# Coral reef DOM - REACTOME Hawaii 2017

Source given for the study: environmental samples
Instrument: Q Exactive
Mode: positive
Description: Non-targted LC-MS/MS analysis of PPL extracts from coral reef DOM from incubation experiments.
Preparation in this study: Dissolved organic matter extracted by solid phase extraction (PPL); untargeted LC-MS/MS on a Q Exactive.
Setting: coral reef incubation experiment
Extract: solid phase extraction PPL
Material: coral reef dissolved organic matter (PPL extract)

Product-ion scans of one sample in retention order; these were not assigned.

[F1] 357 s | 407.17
Peak m/z     Abund
81.070       11
87.044       16
89.060       100
99.044       7
99.080       12
133.086      56
143.107      8
177.112      11
239.144      6
241.122      6
255.138      7
283.132      8
283.171      5
297.148      8
301.143      8
325.144      6
329.138      5
343.155      11
361.166      7
371.147      10
389.158      14
407.171      33

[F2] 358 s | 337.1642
Peak m/z     Abund
119.086      25
157.101      24
171.117      26
203.107      28
213.128      33
217.123      27
227.143      23
231.101      21
231.138      29
245.117      24
245.154      22
255.138      26
259.133      25
273.112      22
273.148      52
277.143      27
291.122      26
291.159      44
301.142      46
319.117      21
319.154      69
337.164      100

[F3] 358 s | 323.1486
Peak m/z     Abund
119.086      28
145.102      32
148.112      27
157.101      27
159.117      27
161.096      25
171.116      28
175.112      26
185.133      26
199.112      28
203.106      30
213.128      28
217.123      33
231.138      40
241.122      26
245.117      35
259.133      70
277.143      52
287.127      40
305.138      75
305.174      37
323.147      100

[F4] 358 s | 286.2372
Peak m/z     Abund
81.070       4
85.101       5
95.086       6
113.096      5
132.102      11
155.143      100
269.139      1
286.239      20

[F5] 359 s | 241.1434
Peak m/z     Abund
81.070       11
85.065       5
95.086       4
97.065       8
107.086      6
109.065      6
121.101      5
123.117      5
127.075      6
135.117      14
145.101      12
159.117      18
163.112      6
169.101      6
177.128      50
181.086      4
187.112      25
191.120      5
195.138      35
205.123      100
223.133      46
241.142      20

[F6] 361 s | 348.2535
Peak m/z     Abund
81.070       3
83.086       2
91.054       32
93.070       3
95.085       2
97.065       20
97.101       4
107.086      2
109.101      6
125.096      6
133.101      2
135.117      2
136.112      9
149.132      2
159.117      2
177.127      3
195.138      21
213.149      100
256.191      17
330.137      2
330.173      2
348.254      100

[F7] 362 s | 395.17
Peak m/z     Abund
157.101      33
189.091      35
203.106      40
225.129      33
229.123      34
243.137      42
257.117      35
271.133      52
285.149      66
289.144      45
299.128      42
303.159      43
313.143      64
317.139      55
331.154      84
335.150      44
341.139      40
349.165      45
359.149      69
377.161      97
378.201      34
395.168      100

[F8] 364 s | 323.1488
Peak m/z     Abund
119.086      17
121.065      30
145.101      17
157.101      20
171.117      23
175.112      19
187.112      17
189.127      19
199.112      20
203.107      20
217.122      28
231.138      27
241.123      18
245.117      24
259.133      41
263.127      23
277.143      32
287.128      28
287.164      22
305.138      53
305.175      28
323.148      100

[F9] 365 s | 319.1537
Peak m/z     Abund
119.085      13
121.101      13
145.101      16
157.102      15
159.081      13
171.117      20
185.133      16
199.112      14
213.091      13
213.127      27
227.107      13
227.143      17
231.138      15
241.122      17
245.153      13
255.138      27
259.134      19
273.148      29
283.133      13
301.109      13
301.144      47
319.154      100

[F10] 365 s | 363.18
Peak m/z     Abund
91.054       27
171.117      21
183.116      19
199.112      21
225.128      26
229.122      25
239.144      23
253.123      24
257.117      22
257.154      19
267.137      19
271.132      21
281.153      25
285.150      19
299.128      23
299.164      48
317.138      29
317.175      29
327.159      40
345.133      34
345.170      51
363.180      100

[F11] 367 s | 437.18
Peak m/z     Abund
89.060       86
105.070      26
107.086      24
119.086      24
121.101      21
123.080      23
133.086      51
137.060      22
159.081      22
183.117      22
211.112      22
285.148      24
313.143      29
327.159      23
341.139      29
355.153      31
359.150      27
373.164      37
391.176      39
401.157      44
419.169      54
437.184      100

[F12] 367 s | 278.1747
Peak m/z     Abund
79.054       8
81.070       58
107.086      7
109.065      31
109.101      2
110.060      3
111.044      2
123.081      2
124.112      2
125.096      2
126.091      4
135.081      2
151.076      2
152.107      10
153.091      5
170.118      17
211.097      3
218.119      2
232.169      2
246.113      2
260.165      4
278.175      100

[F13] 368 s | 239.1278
Peak m/z     Abund
85.029       82
95.086       42
97.065       37
107.086      39
109.065      14
109.101      14
113.096      17
121.065      24
125.096      100
137.096      85
139.075      36
153.091      23
155.107      19
161.096      40
163.075      33
179.107      67
181.086      15
193.122      17
197.117      28
203.107      29
221.117      69
239.128      54

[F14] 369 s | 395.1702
Peak m/z     Abund
133.101      23
185.132      22
201.127      22
203.106      22
229.122      22
243.138      35
253.122      22
257.117      24
271.132      39
285.148      36
289.143      27
299.127      28
303.159      28
313.142      33
317.138      40
331.154      66
335.149      24
341.138      22
349.165      35
359.149      55
377.159      64
395.168      100

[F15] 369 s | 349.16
Peak m/z     Abund
91.054       28
150.056      16
157.101      19
159.117      18
171.117      17
173.096      19
197.133      18
211.112      16
215.107      18
225.128      16
229.122      21
239.143      17
243.138      28
257.153      27
271.132      16
285.148      44
289.143      23
303.158      42
313.143      32
331.118      17
331.154      50
349.164      100

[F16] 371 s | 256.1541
Peak m/z     Abund
85.029       21
91.054       41
95.086       18
97.065       15
107.086      16
109.065      9
125.096      38
137.096      37
139.076      14
153.091      13
155.107      11
161.097      17
163.075      15
164.102      11
179.107      29
181.086      11
193.123      9
197.117      19
203.107      14
221.118      56
238.159      10
239.128      100

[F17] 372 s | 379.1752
Peak m/z     Abund
119.086      25
171.117      24
199.112      26
227.108      28
241.122      28
255.138      41
259.133      26
269.153      38
273.148      33
283.132      34
287.128      24
287.164      33
297.148      32
301.143      34
315.159      74
319.154      27
333.133      27
333.170      46
343.155      47
361.124      36
361.165      69
379.176      100

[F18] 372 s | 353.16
Peak m/z     Abund
107.086      34
119.086      34
133.101      33
145.101      31
147.117      33
173.097      37
175.112      34
187.112      35
189.091      33
201.128      32
215.107      44
229.122      61
243.138      45
271.133      42
275.127      48
289.143      77
293.138      38
307.153      59
317.138      56
317.175      35
335.148      73
353.158      100

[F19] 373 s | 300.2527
Peak m/z     Abund
81.070       5
85.028       1
85.101       4
95.086       6
99.080       1
101.060      2
109.101      1
113.096      5
146.118      12
153.091      1
155.143      100
237.149      1
247.134      1
265.144      2
283.152      2
300.255      33

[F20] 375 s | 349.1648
Peak m/z     Abund
105.070      18
145.101      21
157.102      25
171.117      25
183.117      18
197.133      22
211.111      20
215.106      20
225.128      20
229.122      27
239.144      18
243.137      29
257.116      23
257.153      32
267.137      21
271.133      24
285.149      53
303.159      48
313.143      34
331.154      66
331.191      24
349.165      100

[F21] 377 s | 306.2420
Peak m/z     Abund
91.054       42
150.128      1
214.180      25
306.242      100

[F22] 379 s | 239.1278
Peak m/z     Abund
85.029       82
95.086       42
97.065       39
107.086      45
109.065      14
113.096      17
121.065      26
123.081      30
125.096      100
137.096      84
139.075      34
153.091      24
155.107      21
161.096      46
163.076      33
179.107      65
181.086      17
193.122      14
197.117      32
203.107      24
221.117      66
239.128      52

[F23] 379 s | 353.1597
Peak m/z     Abund
95.085       37
107.085      38
119.086      42
123.080      43
133.101      43
149.096      43
159.117      45
161.096      41
191.107      37
215.108      38
229.122      60
243.138      40
247.133      43
271.132      47
275.127      50
289.143      80
293.137      36
307.153      57
317.139      60
335.148      81
335.185      39
353.158      100

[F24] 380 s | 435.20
Peak m/z     Abund
99.044       96
121.101      45
123.081      55
173.096      54
189.091      50
211.111      46
269.116      46
283.133      43
311.127      48
311.164      48
325.144      49
325.180      44
343.154      43
353.137      44
353.177      63
371.149      52
371.190      79
389.159      63
389.198      48
399.185      77
417.147      47
417.198      100

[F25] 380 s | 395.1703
Peak m/z     Abund
119.085      40
161.096      40
173.096      44
187.112      46
203.106      42
211.112      37
215.107      43
229.123      42
243.138      48
257.154      37
271.132      62
285.148      44
299.127      52
313.142      66
317.138      49
331.154      82
335.149      43
349.164      38
359.148      69
363.225      95
377.159      77
395.171      100

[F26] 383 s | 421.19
Peak m/z     Abund
99.044       21
107.085      17
119.086      20
145.101      17
157.101      21
213.128      20
225.128      17
241.122      20
255.138      20
279.138      16
297.148      25
311.129      17
311.164      20
339.159      27
343.154      19
357.132      20
357.171      31
375.181      21
385.164      45
403.135      16
403.177      39
421.189      100

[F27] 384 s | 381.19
Peak m/z     Abund
109.065      53
123.080      67
161.096      50
187.112      58
215.107      57
229.122      59
243.138      62
257.119      60
257.153      63
271.133      72
285.149      56
299.126      58
299.163      56
303.158      57
317.139      67
317.175      77
335.148      59
345.133      56
345.170      78
363.141      89
363.182      88
381.194      100

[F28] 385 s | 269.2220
Peak m/z     Abund
79.054       2
83.086       6
97.101       2
98.096       2
100.112      26
107.086      6
124.112      11
125.096      3
135.081      4
142.123      2
152.107      25
153.091      4
170.118      100
191.107      1
195.102      1
224.201      1
237.112      1
252.196      37
269.222      49

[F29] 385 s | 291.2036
Peak m/z     Abund
81.070       3
91.054       4
95.085       4
107.086      3
109.101      3
131.086      3
143.086      3
145.102      3
149.096      3
157.101      3
159.117      3
171.117      4
185.132      3
187.149      3
203.107      3
231.102      3
231.138      3
245.116      4
245.153      6
273.113      4
273.149      6
291.204      100

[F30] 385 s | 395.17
Peak m/z     Abund
93.070       43
95.086       44
107.085      41
119.086      42
157.101      41
211.113      42
225.127      46
229.123      49
243.139      57
257.153      44
271.133      62
285.148      70
303.159      69
313.142      54
317.138      70
331.154      94
335.149      43
349.166      41
359.149      85
359.187      46
377.158      100
395.168      92
